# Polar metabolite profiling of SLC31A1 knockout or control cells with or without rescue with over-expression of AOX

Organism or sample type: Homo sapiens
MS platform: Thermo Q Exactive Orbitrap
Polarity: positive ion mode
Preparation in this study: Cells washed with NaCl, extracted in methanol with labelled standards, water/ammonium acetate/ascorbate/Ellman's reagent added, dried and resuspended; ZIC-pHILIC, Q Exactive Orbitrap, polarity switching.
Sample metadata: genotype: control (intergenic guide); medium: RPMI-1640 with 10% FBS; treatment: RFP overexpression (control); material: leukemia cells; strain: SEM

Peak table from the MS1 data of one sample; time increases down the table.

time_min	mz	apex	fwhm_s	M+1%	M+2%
1.51	100.621	7.9e4	6	-	-
1.51	85.170	7.5e4	4	-	-
1.53	882.596	3.5e5	12	67	-
1.53	676.296	2.6e5	9	-	-
1.53	722.506	2.5e5	12	31	-
1.53	884.608	2.4e5	13	52	-
1.53	721.502	2.3e5	10	-	-
1.53	520.508	2.2e5	6	-	-
1.53	672.269	2.1e5	7	-	-
1.53	81.504	1.9e5	18	-	-
1.53	85.393	1.9e5	7	-	-
1.53	90.177	1.7e5	6	-	-
1.53	84.395	1.6e5	13	-	-
1.53	684.197	1.6e5	6	-	-
1.53	658.288	1.6e5	10	-	-
1.53	695.352	1.6e5	9	-	-
1.53	433.330	1.5e5	25	-	-
1.53	536.504	1.4e5	12	-	-
1.53	89.952	1.3e5	12	-	-
1.53	554.173	1.2e5	6	-	-
1.53	646.253	1.2e5	6	-	-
1.53	732.336	1.1e5	7	-	-
1.53	80.502	8.6e4	13	-	-
1.56	466.174	3.5e5	9	-	-
1.56	87.175	3.4e5	6	-	-
1.56	742.533	3.3e5	16	54	-
1.56	87.397	2.6e5	7	-	-
1.56	738.538	2.0e5	13	-	-
1.56	92.508	1.9e5	13	-	-
1.56	878.564	1.9e5	12	45	-
1.56	820.579	1.9e5	13	64	-
1.56	702.535	1.7e5	10	-	-
1.56	502.316	1.7e5	15	-	-
1.56	685.197	1.5e5	9	-	-
1.56	371.100	1.3e5	9	-	-
1.56	446.992	1.3e5	9	-	-
1.56	688.260	1.3e5	7	-	-
1.56	686.195	1.1e5	6	-	-
1.56	628.191	1.1e5	7	-	-
1.56	83.617	1.1e5	27	-	-
1.56	85.170	1.1e5	7	-	-
1.56	485.289	1.1e5	6	-	-
1.56	610.179	9.0e4	12	-	-
1.58	716.518	3.7e5	16	51	-
1.58	89.953	3.6e5	13	-	-
1.58	824.610	3.2e5	19	-	-
1.58	338.341	2.6e5	6	-	-
1.58	87.063	2.6e5	9	-	-
1.58	778.530	2.4e5	6	46	-
1.58	818.564	2.2e5	7	34	-
1.58	279.159	2.2e5	15	-	-
1.58	92.732	1.9e5	13	-	-
1.58	89.840	1.7e5	18	-	-
1.58	392.253	1.7e5	9	-	-
1.58	444.378	1.5e5	27	-	-
1.58	86.950	1.4e5	16	-	-
1.58	846.591	1.4e5	10	-	-
1.58	729.522	1.3e5	12	-	-
1.58	738.503	1.3e5	7	-	-
1.58	223.064	1.2e5	7	-	-
1.58	888.640	1.1e5	19	-	-
1.58	92.844	1.1e5	10	-	-
1.58	84.506	1.0e5	22	-	-
1.58	81.616	9.8e4	21	-	-
1.58	409.280	9.4e4	7	-	-
1.58	85.509	9.0e4	9	-	-
1.61	343.153	3.6e5	12	-	-
1.61	84.396	3.5e5	13	-	-
1.61	90.177	3.5e5	10	-	-
1.61	190.050	3.5e5	13	-	-
1.61	299.161	3.4e5	12	-	-
1.61	81.392	2.3e5	18	-	-
1.61	470.068	2.2e5	15	-	-
1.61	721.552	2.1e5	18	-	-
1.61	89.618	1.9e5	13	-	-
1.61	78.503	1.9e5	13	-	-
1.61	85.398	1.9e5	16	-	-
1.61	87.287	1.8e5	13	-	-
1.61	84.283	1.6e5	18	-	-
1.61	728.518	1.6e5	16	-	-
1.61	690.501	1.5e5	15	-	-
1.61	159.065	1.5e5	19	-	-
1.61	354.336	1.3e5	18	-	-
1.61	886.622	1.3e5	10	-	-
1.61	449.148	1.3e5	9	-	-
1.61	502.040	1.3e5	25	-	-
1.61	369.350	1.2e5	13	-	-
1.61	93.068	1.0e5	9	-	-
1.61	85.505	9.7e4	22	-	-
1.61	89.729	9.6e4	12	-	-
1.61	800.644	9.1e4	51	-	-
1.61	86.727	9.1e4	7	-	-
1.61	256.227	8.5e4	15	-	-
1.61	82.727	8.3e4	12	-	-
1.63	776.577	3.9e5	10	-	-
1.63	87.623	3.9e5	6	-	-
1.63	742.570	3.8e5	13	38	-
1.63	360.179	3.8e5	9	-	-
1.63	343.187	3.3e5	9	-	-
1.63	473.263	2.8e5	9	-	-
